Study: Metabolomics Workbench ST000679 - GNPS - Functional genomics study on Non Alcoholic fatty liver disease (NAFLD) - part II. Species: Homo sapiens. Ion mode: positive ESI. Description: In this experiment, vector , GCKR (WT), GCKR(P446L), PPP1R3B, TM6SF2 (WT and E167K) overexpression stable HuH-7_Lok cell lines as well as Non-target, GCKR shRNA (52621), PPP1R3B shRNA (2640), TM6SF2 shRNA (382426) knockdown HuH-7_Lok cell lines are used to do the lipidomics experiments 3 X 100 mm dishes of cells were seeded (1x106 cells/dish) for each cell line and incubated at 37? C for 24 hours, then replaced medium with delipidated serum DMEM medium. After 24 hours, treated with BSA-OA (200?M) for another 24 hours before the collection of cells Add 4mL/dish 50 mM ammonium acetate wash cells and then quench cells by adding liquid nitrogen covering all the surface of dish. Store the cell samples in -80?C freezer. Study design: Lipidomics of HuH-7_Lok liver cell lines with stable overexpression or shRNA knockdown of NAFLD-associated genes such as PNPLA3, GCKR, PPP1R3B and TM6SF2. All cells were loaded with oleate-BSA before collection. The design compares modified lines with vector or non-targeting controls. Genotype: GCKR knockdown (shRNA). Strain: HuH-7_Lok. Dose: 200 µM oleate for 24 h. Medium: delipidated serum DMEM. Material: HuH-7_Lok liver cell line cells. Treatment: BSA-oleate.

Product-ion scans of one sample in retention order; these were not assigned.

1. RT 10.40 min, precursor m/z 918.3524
612.8845: 16%
613.8898: 99%
614.8959: 16%
918.3500: 100%

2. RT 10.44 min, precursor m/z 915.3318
59.0625: 2%
575.4988: 2%
589.5251: 2%
590.5258: 4%
591.5251: 5%
592.5321: 2%
601.5134: 2%
603.5295: 4%
604.5374: 4%
605.5480: 4%
609.8683: 2%
610.8729: 31%
611.8796: 34%
612.8852: 22%
613.8884: 6%
614.5196: 3%
615.5241: 3%
627.5240: 2%
629.5428: 4%
632.6356: 4%
896.8726: 2%
915.3338: 100%

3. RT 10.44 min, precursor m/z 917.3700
611.8791: 8%
612.8851: 100%
613.8917: 59%
614.8953: 5%

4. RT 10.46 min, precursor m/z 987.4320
88.1133: 6%
102.1278: 8%
905.7584: 100%
929.7572: 5%
987.4274: 40%

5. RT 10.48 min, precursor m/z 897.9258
547.4594: 18%
573.4798: 59%
574.4814: 55%
575.4996: 100%
575.5220: 45%
576.5071: 33%
599.5058: 69%
600.5038: 28%
601.5265: 34%
603.5338: 38%
612.6036: 19%
615.6116: 20%
624.5351: 19%
625.5231: 28%
627.5335: 84%
628.5495: 37%
629.5518: 56%
810.5870: 28%
867.7581: 47%
880.7377: 28%
881.7272: 29%
881.7693: 47%

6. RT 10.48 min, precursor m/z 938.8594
301.2523: 6%
339.2886: 12%
575.5007: 10%
587.5035: 6%
589.5174: 16%
591.5343: 16%
601.5206: 12%
603.5348: 100%
613.5180: 15%
615.5349: 84%
617.5488: 11%
627.5309: 17%
629.5488: 29%
639.5345: 69%
641.5492: 13%
651.5296: 7%
653.5472: 10%
665.5494: 7%
667.5630: 8%
903.7737: 9%
921.7924: 61%
935.8152: 5%

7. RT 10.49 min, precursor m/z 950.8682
205.1947: 5%
271.2420: 10%
289.2526: 10%
313.2555: 4%
339.2895: 22%
363.2902: 5%
573.4879: 4%
599.5027: 3%
601.5192: 10%
603.5334: 37%
605.5490: 32%
625.5195: 6%
627.5326: 100%
629.5494: 12%
649.5189: 8%
651.5334: 40%
653.5502: 4%
677.5490: 4%
681.5808: 6%
915.7768: 6%
933.7903: 43%
947.7748: 6%

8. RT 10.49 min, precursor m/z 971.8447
88.1132: 100%
89.1165: 10%
577.5177: 6%
578.5149: 6%
954.7999: 5%
968.7844: 3%

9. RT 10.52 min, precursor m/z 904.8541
579.5237: 4%
580.5298: 5%
603.5323: 36%
604.5359: 96%
605.5392: 100%
887.7946: 12%

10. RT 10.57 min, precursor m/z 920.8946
59.0629: 5%
88.1124: 100%
577.5201: 18%
578.5222: 26%
603.5413: 5%
604.5470: 10%
605.5394: 4%
860.7614: 5%
860.7907: 8%

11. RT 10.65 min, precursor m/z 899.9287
271.2453: 7%
289.2466: 6%
339.2889: 11%
573.5055: 5%
575.4978: 30%
576.4917: 13%
576.5128: 30%
577.5190: 100%
578.5295: 8%
599.5024: 13%
600.4970: 11%
600.5192: 5%
601.5178: 54%
602.5246: 12%
603.5352: 25%
617.5488: 14%
627.5364: 24%
628.5306: 10%
629.5469: 10%
630.5507: 11%
882.7620: 16%
883.7899: 16%

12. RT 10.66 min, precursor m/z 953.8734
313.2711: 8%
339.2885: 8%
601.5178: 13%
602.5215: 21%
603.5336: 63%
604.5371: 95%
605.5487: 15%
606.5516: 25%
627.5336: 10%
628.5345: 21%
629.5494: 57%
630.5523: 100%
631.5609: 7%
632.5669: 10%
652.5353: 12%
653.5479: 27%
654.5521: 59%
655.5644: 9%
679.5602: 8%
680.5659: 19%
918.7930: 11%
936.8085: 76%

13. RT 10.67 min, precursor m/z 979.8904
271.2411: 6%
289.2519: 6%
339.2888: 12%
340.2926: 6%
602.5207: 7%
606.5439: 5%
627.5337: 22%
628.5374: 39%
629.5494: 12%
630.5529: 21%
631.5649: 9%
632.5673: 16%
653.5475: 6%
654.5521: 12%
655.5652: 57%
656.5681: 100%
658.5840: 8%
679.5650: 19%
680.5682: 43%
944.8144: 11%
962.8244: 79%
976.7134: 6%

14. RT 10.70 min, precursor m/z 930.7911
339.2878: 7%
340.2918: 7%
577.5160: 24%
578.5199: 56%
579.5225: 49%
602.5195: 11%
603.5302: 34%
604.5352: 66%
605.5396: 70%
606.5508: 32%
607.5541: 32%
628.5372: 10%
629.5455: 47%
630.5504: 96%
631.5536: 100%
632.5688: 13%
633.5718: 17%
655.5638: 10%
656.5665: 38%
657.5696: 47%
895.7995: 20%
913.8090: 77%

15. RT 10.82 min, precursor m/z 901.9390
265.2561: 3%
289.2531: 3%
339.2825: 3%
550.4984: 3%
575.4979: 3%
576.5114: 6%
577.5168: 28%
578.5237: 39%
579.5339: 8%
601.5165: 24%
602.5208: 57%
603.5344: 100%
604.5339: 30%
605.5504: 9%
627.5380: 4%
628.5410: 11%
629.5607: 4%
630.5526: 8%
631.5703: 4%
884.7829: 18%
885.7919: 6%

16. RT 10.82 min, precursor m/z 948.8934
59.0641: 1%
88.1125: 12%
575.4916: 1%
603.5338: 2%
605.5492: 1%
606.5382: 1%
606.5683: 1%
888.8184: 1%
948.8845: 100%

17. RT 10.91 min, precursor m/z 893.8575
563.4998: 5%
564.5063: 8%
565.5158: 11%
566.5209: 17%
577.5193: 22%
578.5206: 40%
579.5342: 7%
580.5363: 16%
591.5334: 49%
592.5367: 90%
593.5482: 54%
594.5524: 100%
605.5474: 37%
606.5526: 74%
607.5648: 3%
608.5699: 9%
619.5636: 26%
620.5664: 57%
622.5900: 4%
634.5856: 8%
876.8019: 5%
890.9761: 3%

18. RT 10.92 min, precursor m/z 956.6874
299.2737: 10%
317.2838: 19%
339.2890: 9%
341.3051: 6%
573.4880: 7%
577.5187: 19%
579.5320: 7%
601.5187: 17%
603.5334: 38%
605.5479: 90%
629.5486: 68%
631.5643: 67%
633.5801: 37%
655.5636: 79%
657.5789: 100%
659.5976: 27%
683.5961: 43%
685.6116: 11%
687.6284: 13%
921.8249: 25%
939.8341: 90%
953.8060: 9%

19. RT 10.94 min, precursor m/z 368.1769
81.0722: 6%
88.1140: 100%
89.1144: 40%
89.1216: 12%
90.1187: 20%
135.1112: 7%
147.1217: 8%
175.1430: 8%
214.1653: 6%
243.2116: 10%
245.2343: 3%
259.2396: 7%
287.2711: 4%
322.3182: 11%
323.3153: 6%
351.2252: 4%

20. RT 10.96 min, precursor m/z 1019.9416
369.3514: 39%
577.5168: 2%
605.5505: 3%
627.5430: 1%
631.5698: 4%
655.5737: 4%
659.5982: 4%
683.6000: 4%
697.5951: 2%
713.6329: 1%
737.6878: 2%
937.8297: 7%
961.8110: 2%
961.8608: 1%
965.8614: 2%
982.8904: 3%
1003.8804: 1%
1019.9457: 100%

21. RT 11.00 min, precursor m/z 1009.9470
339.2898: 7%
603.5340: 12%
604.5382: 17%
627.5345: 7%
628.5378: 12%
630.5547: 8%
631.5659: 30%
632.5695: 45%
656.5698: 9%
657.5811: 11%
658.5850: 19%
681.5815: 15%
682.5853: 31%
683.5974: 7%
684.6007: 16%
685.6128: 29%
686.6158: 55%
709.6130: 28%
710.6160: 63%
736.6326: 7%
974.8629: 12%
992.8726: 100%

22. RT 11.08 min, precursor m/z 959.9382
575.5037: 24%
576.5076: 32%
578.5228: 13%
603.5347: 45%
604.5373: 84%
605.5510: 13%
606.5539: 20%
630.5543: 14%
631.5665: 35%
632.5691: 53%
633.5845: 17%
634.5858: 29%
657.5820: 12%
658.5851: 25%
659.5963: 71%
660.5992: 100%
662.6197: 16%
685.6136: 12%
686.6171: 27%
687.6296: 22%
688.6324: 46%
942.8581: 38%

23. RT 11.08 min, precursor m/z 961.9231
576.5076: 11%
577.5087: 19%
578.5172: 14%
604.5364: 26%
605.5416: 44%
606.5453: 34%
607.5563: 10%
631.5579: 10%
632.5683: 22%
633.5725: 34%
634.5775: 32%
635.5888: 15%
636.5903: 10%
659.5916: 21%
660.5994: 60%
661.6044: 100%
662.6086: 88%
687.6195: 14%
688.6259: 22%
689.6360: 22%
690.6401: 22%
944.8638: 26%

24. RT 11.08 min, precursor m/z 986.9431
602.5237: 18%
603.5313: 30%
604.5385: 36%
605.5421: 39%
629.5492: 11%
630.5540: 33%
631.5597: 37%
632.5699: 22%
633.5739: 21%
658.5850: 30%
659.5911: 42%
660.6009: 41%
661.6034: 44%
685.6121: 35%
686.6160: 89%
687.6192: 100%
688.6334: 22%
689.6358: 27%
713.6381: 14%
715.6517: 14%
951.8632: 12%
969.8751: 65%

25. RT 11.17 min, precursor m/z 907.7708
551.4940: 4%
552.5063: 4%
577.5199: 17%
578.5213: 33%
579.5356: 14%
580.5355: 19%
603.5321: 6%
604.5356: 3%
605.5480: 48%
606.5518: 100%
607.5613: 38%
608.5676: 66%
625.5107: 7%
625.5360: 3%
633.5778: 22%
634.5814: 49%
662.6212: 4%
890.8273: 4%

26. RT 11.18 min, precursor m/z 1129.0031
235.2047: 1%
313.2727: 1%
339.2822: 1%
547.4699: 6%
549.4938: 4%
573.4861: 16%
575.5015: 8%
577.5174: 15%
599.4989: 1%
601.5165: 4%
603.5333: 19%
811.7029: 1%
829.7132: 18%
837.7319: 2%
855.7394: 18%
857.7636: 2%
872.7684: 1%
883.7704: 1%
1043.8772: 2%
1068.8788: 1%
1112.0037: 2%
1129.0024: 100%

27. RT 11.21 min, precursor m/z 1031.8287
88.1130: 100%
89.0716: 4%
89.1161: 9%
673.6136: 7%
965.8730: 6%
1028.6547: 6%

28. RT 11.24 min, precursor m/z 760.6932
184.0725: 100%
301.2908: 4%
369.3503: 73%
383.3692: 23%
760.6908: 29%

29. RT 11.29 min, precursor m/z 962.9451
550.4893: 13%
551.4933: 10%
576.5063: 17%
577.5138: 28%
578.5212: 38%
579.5247: 33%
604.5375: 26%
605.5423: 26%
606.5507: 9%
633.5743: 9%
634.5831: 10%
635.5865: 10%
660.5994: 9%
661.6090: 36%
662.6149: 91%
663.6182: 100%
687.6246: 8%
688.6310: 32%
689.6352: 47%
690.6467: 25%
691.6501: 34%
945.8749: 13%

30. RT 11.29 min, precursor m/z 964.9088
551.4943: 1%
552.4967: 1%
577.5087: 2%
578.5109: 3%
579.5239: 4%
580.5261: 4%
581.5347: 2%
605.5359: 2%
606.5525: 3%
607.5452: 2%
661.6130: 2%
662.6124: 4%
663.6161: 9%
664.6214: 13%
665.6199: 9%
689.6292: 2%
690.6398: 5%
691.6463: 6%
692.6494: 3%
693.6557: 3%
947.8820: 2%
964.9034: 100%

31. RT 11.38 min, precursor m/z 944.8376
367.3347: 2%
369.3531: 2%
603.5323: 2%
604.5371: 2%
605.5402: 2%
617.5477: 1%
619.5480: 4%
620.6043: 2%
621.5565: 17%
623.5737: 13%
630.5544: 2%
631.5566: 2%
645.5635: 25%
647.5728: 3%
649.5918: 3%
671.5886: 1%
673.5920: 41%
675.6040: 2%
927.8461: 3%
944.8495: 100%

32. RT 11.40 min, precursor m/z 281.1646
121.0277: 4%
149.0238: 56%
150.0265: 86%
151.0284: 100%
205.0853: 5%
206.0895: 8%
207.0907: 18%
281.1658: 21%

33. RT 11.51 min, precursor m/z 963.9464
549.4858: 7%
550.4886: 9%
551.5011: 11%
552.5047: 13%
577.5170: 61%
578.5201: 80%
579.5300: 5%
580.5372: 6%
605.5487: 4%
606.5506: 8%
634.5823: 4%
636.5966: 4%
661.6106: 8%
662.6141: 17%
663.6262: 57%
664.6293: 100%
689.6418: 50%
690.6451: 98%
692.6628: 6%
718.6760: 9%
946.8846: 6%
960.8243: 4%

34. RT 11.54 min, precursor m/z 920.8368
367.3343: 4%
369.3514: 5%
621.5593: 100%
623.5752: 17%
647.5776: 7%
649.5905: 32%
920.8401: 85%

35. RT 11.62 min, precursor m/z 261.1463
98.9738: 100%
99.9782: 17%
139.9972: 13%
141.0085: 40%
142.0336: 13%
226.1381: 8%

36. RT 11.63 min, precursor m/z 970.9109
289.2558: 4%
350.3799: 4%
369.3490: 10%
603.5325: 41%
619.5952: 15%
621.6187: 9%
627.5291: 15%
628.5459: 4%
629.5496: 14%
631.5668: 7%
647.6339: 100%
657.5852: 8%
671.6257: 70%
673.6110: 7%
673.6567: 4%
687.6248: 6%
697.5977: 6%
697.6465: 15%
699.6605: 23%
845.5456: 5%
953.8898: 26%
967.7542: 5%

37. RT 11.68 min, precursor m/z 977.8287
563.5013: 10%
564.5056: 14%
577.5175: 40%
578.5217: 58%
591.5317: 11%
592.5367: 14%
606.5516: 4%
664.6327: 4%
675.6297: 3%
676.6273: 9%
677.6436: 46%
678.6472: 100%
689.6444: 6%
690.6452: 17%
692.6652: 7%
695.5698: 5%
703.6603: 27%
704.6631: 70%
706.6790: 5%
717.6743: 3%
718.6754: 12%
960.9019: 4%

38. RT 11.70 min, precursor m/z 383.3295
81.0703: 2%
95.0873: 3%
103.1288: 2%
119.0861: 2%
121.1041: 2%
133.1020: 2%
135.1181: 2%
149.1303: 3%
161.1308: 2%
163.1461: 2%
189.1620: 4%
193.1925: 2%
217.1948: 2%
229.1958: 2%
257.2279: 2%
271.2417: 3%
287.2728: 5%
301.1407: 52%
301.2872: 15%
313.2899: 6%
327.3072: 3%
383.3289: 100%

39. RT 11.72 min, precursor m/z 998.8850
369.3523: 4%
621.5607: 1%
623.5765: 7%
647.5755: 1%
649.5905: 14%
671.5730: 9%
673.5911: 24%
675.6083: 5%
677.6372: 1%
699.6086: 23%
701.6209: 1%
725.6325: 1%
981.8582: 1%
998.8926: 100%

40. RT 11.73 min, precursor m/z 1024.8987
621.5678: 1%
623.5769: 2%
647.5765: 1%
649.5912: 9%
651.6097: 1%
671.5862: 1%
673.5927: 12%
675.6082: 1%
677.6225: 1%
699.6012: 1%
701.6191: 13%
703.6526: 1%
725.6212: 11%
1024.9083: 100%

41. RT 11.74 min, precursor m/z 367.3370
88.1133: 100%
89.1160: 33%
367.3367: 10%

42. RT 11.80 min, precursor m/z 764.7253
102.1278: 14%
189.1678: 3%
287.2771: 5%
301.2838: 5%
369.3508: 100%
381.3471: 15%
383.3701: 49%
623.5041: 12%
721.4813: 5%
746.5113: 4%
747.6972: 8%
764.7293: 85%

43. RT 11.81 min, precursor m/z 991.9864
577.5168: 59%
578.5206: 71%
579.5303: 3%
580.5355: 4%
605.5489: 22%
606.5526: 35%
663.6285: 6%
664.6304: 13%
689.6429: 17%
690.6462: 36%
691.6581: 56%
692.6606: 100%
717.6738: 39%
718.6772: 82%
974.9135: 6%
988.7711: 4%

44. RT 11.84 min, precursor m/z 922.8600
367.3357: 4%
621.5659: 3%
623.5745: 100%
649.5909: 42%
922.8563: 55%

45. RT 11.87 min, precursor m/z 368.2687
88.1127: 100%
89.1164: 43%
90.1212: 7%
199.9670: 9%
323.3111: 3%
368.2708: 42%

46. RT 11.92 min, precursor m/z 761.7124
184.0726: 31%
185.0758: 5%
287.2707: 1%
367.3349: 4%
369.3517: 11%
473.4306: 7%
635.5532: 1%
761.7154: 100%

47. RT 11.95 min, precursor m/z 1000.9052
621.5593: 3%
623.5738: 6%
649.5881: 24%
673.5900: 5%
675.6082: 3%
677.6196: 9%
701.6217: 94%
1000.9055: 100%

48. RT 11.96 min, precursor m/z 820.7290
521.4573: 30%
547.4666: 6%
547.4883: 4%
549.4893: 30%
551.5074: 4%
575.5045: 12%
577.5068: 4%
603.5146: 2%
603.5400: 5%
743.6121: 4%
761.7137: 2%
762.5894: 1%
762.6161: 2%
785.6702: 7%
803.6505: 1%
803.6978: 2%
803.7822: 2%
820.7376: 100%

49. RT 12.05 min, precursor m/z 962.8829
367.3387: 1%
369.3503: 2%
577.5182: 3%
621.5590: 1%
623.5757: 1%
635.5778: 4%
637.5910: 2%
647.5780: 1%
649.5908: 14%
651.6069: 1%
661.6036: 1%
662.6161: 1%
663.6105: 21%
675.6083: 5%
677.6130: 1%
689.6404: 5%
691.6584: 1%
877.7290: 1%
945.8658: 1%
962.8788: 100%

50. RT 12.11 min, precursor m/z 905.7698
577.5175: 12%
578.5229: 18%
603.5348: 19%
604.5348: 51%
605.5438: 74%
606.5499: 100%
623.4940: 4%
631.5613: 7%
632.5677: 16%
888.8023: 8%

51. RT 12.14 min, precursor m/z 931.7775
603.5339: 24%
604.5369: 62%
605.5488: 8%
606.5466: 10%
625.5202: 4%
630.5529: 6%
630.5735: 4%
631.5640: 45%
632.5690: 100%
914.8368: 6%

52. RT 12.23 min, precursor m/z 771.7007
341.3077: 1%
342.3032: 1%
369.3516: 1%
370.3481: 1%
403.3506: 2%
628.5394: 1%
630.5543: 10%
771.6974: 100%

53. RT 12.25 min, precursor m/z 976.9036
621.5624: 10%
623.5762: 8%
649.5908: 67%
651.6068: 13%
675.6102: 10%
677.6229: 35%
976.9030: 100%

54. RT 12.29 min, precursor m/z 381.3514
60.0838: 3%
102.1280: 100%
103.1312: 42%
299.2734: 6%
311.2721: 4%
381.3519: 41%

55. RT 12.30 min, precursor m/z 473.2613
59.0619: 11%
82.9460: 1%
88.1151: 3%
195.0527: 1%
195.1484: 1%
211.0036: 2%
226.9921: 1%
301.1385: 4%
336.9874: 2%
368.9200: 2%
378.9109: 1%
413.0415: 1%
413.2659: 25%
413.3003: 1%
414.2788: 4%
415.1030: 2%
415.2632: 2%
455.9542: 2%
471.7392: 2%
473.2616: 100%

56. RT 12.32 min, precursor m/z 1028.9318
621.5609: 3%
623.5740: 15%
647.5828: 3%
649.5883: 43%
651.6077: 4%
673.5925: 5%
675.6177: 2%
677.6237: 4%
701.6236: 23%
705.6564: 3%
729.6516: 7%
1028.9376: 100%
